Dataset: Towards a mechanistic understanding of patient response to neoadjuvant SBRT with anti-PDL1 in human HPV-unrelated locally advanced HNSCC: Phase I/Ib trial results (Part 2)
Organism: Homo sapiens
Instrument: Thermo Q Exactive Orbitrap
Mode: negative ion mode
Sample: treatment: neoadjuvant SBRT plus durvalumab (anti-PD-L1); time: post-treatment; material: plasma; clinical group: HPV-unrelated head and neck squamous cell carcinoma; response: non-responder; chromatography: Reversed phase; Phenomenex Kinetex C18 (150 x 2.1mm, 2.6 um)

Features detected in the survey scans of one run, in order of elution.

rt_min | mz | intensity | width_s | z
3.76 | 365.218 | 5.6e4 | 2 | -
3.76 | 480.311 | 3.9e4 | 2 | -
3.76 | 305.197 | 3.8e4 | 3 | -
3.76 | 792.532 | 2.5e4 | 3 | -
3.76 | 607.336 | 2.4e4 | 2 | -
3.76 | 722.514 | 2.3e4 | 2 | -
3.77 | 842.591 | 1.8e5 | 3 | 1
3.77 | 476.278 | 1.8e5 | 2 | 1
3.77 | 802.561 | 1.6e5 | 3 | 1
3.77 | 646.334 | 1.5e5 | 2 | -
3.77 | 519.390 | 1.5e5 | 2 | 1
3.77 | 504.308 | 1.4e5 | 2 | 1
3.77 | 552.331 | 1.4e5 | 3 | 1
3.77 | 868.607 | 1.2e5 | 3 | 1
3.77 | 804.575 | 1.1e5 | 3 | 1
3.77 | 452.278 | 1.0e5 | 2 | -
3.77 | 632.318 | 9.5e4 | 2 | -
3.77 | 602.346 | 8.6e4 | 2 | 1
3.77 | 351.203 | 8.5e4 | 2 | -
3.77 | 134.046 | 8.0e4 | 2 | -
3.77 | 766.540 | 6.8e4 | 3 | 1
3.77 | 285.083 | 6.7e4 | 18 | -
3.77 | 826.560 | 6.3e4 | 3 | 1
3.77 | 871.691 | 6.0e4 | 2 | 1
3.77 | 866.591 | 5.8e4 | 3 | 1
3.77 | 828.576 | 5.6e4 | 3 | 1
3.77 | 789.613 | 5.2e4 | 2 | -
3.77 | 500.278 | 5.2e4 | 2 | -
3.77 | 116.034 | 5.1e4 | 3 | -
3.77 | 759.565 | 5.0e4 | 2 | -
3.77 | 182.031 | 4.9e4 | 2 | -
3.77 | 604.363 | 4.7e4 | 3 | -
3.77 | 538.315 | 4.6e4 | 3 | -
3.77 | 864.575 | 4.5e4 | 3 | 1
3.77 | 790.562 | 4.3e4 | 2 | -
3.77 | 628.362 | 4.0e4 | 2 | -
3.77 | 869.675 | 3.8e4 | 2 | 1
3.77 | 526.315 | 3.7e4 | 5 | -
3.77 | 102.018 | 3.7e4 | 3 | -
3.77 | 176.093 | 3.4e4 | 3 | -
3.77 | 814.561 | 3.3e4 | 2 | -
3.77 | 588.330 | 3.0e4 | 2 | -
3.77 | 742.539 | 3.0e4 | 2 | -
3.77 | 750.545 | 2.9e4 | 2 | -
3.77 | 748.528 | 2.8e4 | 2 | -
3.77 | 857.675 | 2.8e4 | 2 | -
3.77 | 341.999 | 2.7e4 | 3 | -
3.77 | 788.545 | 2.7e4 | 2 | -
3.77 | 787.597 | 2.7e4 | 2 | -
3.77 | 436.283 | 2.6e4 | 2 | -
3.77 | 775.597 | 2.2e4 | 2 | -
3.77 | 130.956 | 1.7e4 | 2 | -
3.77 | 72.992 | 1.8e5 | 2 | -
3.77 | 159.938 | 1.7e5 | 2 | -
3.77 | 115.919 | 1.7e5 | 2 | -
3.77 | 163.061 | 1.6e5 | 2 | -
3.77 | 234.975 | 1.5e5 | 2 | -
3.77 | 108.055 | 1.2e5 | 2 | -
3.77 | 142.974 | 9.9e4 | 2 | -
3.77 | 115.002 | 9.6e4 | 2 | -
3.77 | 235.973 | 9.5e4 | 2 | -
3.77 | 144.922 | 9.4e4 | 1 | -
3.77 | 830.592 | 8.7e4 | 3 | 1
3.77 | 747.566 | 8.2e4 | 3 | 1
3.77 | 162.077 | 8.0e4 | 3 | -
3.77 | 208.934 | 7.6e4 | 1 | -
3.77 | 885.550 | 7.4e4 | 2 | 1
3.77 | 102.955 | 7.4e4 | 1 | -
3.77 | 96.055 | 7.4e4 | 2 | -
3.77 | 192.911 | 7.1e4 | 2 | -
3.77 | 156.943 | 6.9e4 | 1 | -
3.77 | 99.924 | 6.3e4 | 3 | -
3.77 | 84.008 | 5.7e4 | 1 | -
3.77 | 112.987 | 5.7e4 | 2 | -
3.77 | 149.082 | 5.7e4 | 3 | -
3.77 | 201.088 | 5.7e4 | 2 | -
3.77 | 165.077 | 5.6e4 | 3 | -
3.77 | 137.023 | 4.7e4 | 2 | -
3.77 | 202.073 | 4.7e4 | 2 | -
3.77 | 236.971 | 4.7e4 | 2 | -
3.77 | 204.088 | 4.3e4 | 3 | -
3.77 | 135.970 | 4.3e4 | 1 | -
3.77 | 288.778 | 4.3e4 | 2 | -
3.77 | 201.076 | 4.2e4 | 4 | -
3.77 | 191.093 | 4.0e4 | 3 | -
3.77 | 145.061 | 3.6e4 | 4 | -
3.77 | 122.071 | 3.6e4 | 3 | -
3.77 | 733.550 | 3.4e4 | 2 | -
3.77 | 854.590 | 3.4e4 | 2 | 1
3.77 | 843.657 | 3.2e4 | 2 | -
3.77 | 151.061 | 3.1e4 | 3 | -
3.77 | 67.029 | 3.1e4 | 4 | -
3.77 | 861.550 | 3.0e4 | 2 | -
3.77 | 164.082 | 2.9e4 | 2 | -
3.77 | 540.367 | 2.6e4 | 2 | -
3.77 | 192.077 | 2.6e4 | 5 | -
3.77 | 219.087 | 2.5e4 | 3 | -
3.77 | 279.233 | 2.2e4 | 5 | -
3.77 | 231.123 | 2.2e4 | 8 | -
3.77 | 138.018 | 2.2e4 | 10 | -
